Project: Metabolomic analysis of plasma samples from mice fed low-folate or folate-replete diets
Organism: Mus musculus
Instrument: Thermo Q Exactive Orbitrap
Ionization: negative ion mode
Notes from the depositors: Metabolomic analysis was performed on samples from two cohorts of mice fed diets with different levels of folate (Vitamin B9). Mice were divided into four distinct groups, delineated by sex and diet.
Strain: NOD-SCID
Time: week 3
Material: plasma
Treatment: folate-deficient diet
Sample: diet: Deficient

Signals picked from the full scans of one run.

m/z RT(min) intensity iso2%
205.973 11.97 4.7e4 -
328.926 11.97 4.3e4 -
187.025 11.97 3.6e4 -
200.969 11.97 3.6e4 -
310.130 11.97 3.4e4 -
233.925 11.99 6.4e4 -
221.952 11.99 5.1e4 -
204.914 11.99 4.5e4 -
234.922 11.99 3.7e4 -
201.077 11.99 3.1e4 -
258.921 12.01 2.1e5 -
336.899 12.01 1.9e5 11
173.958 12.01 1.9e5 -
168.982 12.01 1.6e5 -
310.903 12.01 1.2e5 -
174.955 12.01 1.2e5 -
162.961 12.01 9.3e4 -
155.947 12.01 8.8e4 -
156.944 12.01 8.8e4 -
236.024 12.01 6.5e4 -
406.903 12.01 6.0e4 -
257.925 12.01 5.5e4 -
222.916 12.01 4.3e4 -
180.959 12.01 4.1e4 -
156.955 12.01 4.0e4 -
259.921 12.01 3.8e4 -
203.057 12.03 9.9e4 -
194.940 12.03 8.7e4 -
122.968 12.03 8.4e4 -
313.005 12.03 8.3e4 -
188.940 12.03 6.0e4 -
293.892 12.03 5.3e4 -
166.976 12.03 5.3e4 -
655.112 12.03 4.5e4 -
474.844 12.03 3.7e4 -
145.099 12.03 3.4e4 -
308.073 12.05 1.2e5 -
633.131 12.05 7.4e4 -
614.152 12.05 7.0e4 33
396.866 12.05 5.0e4 -
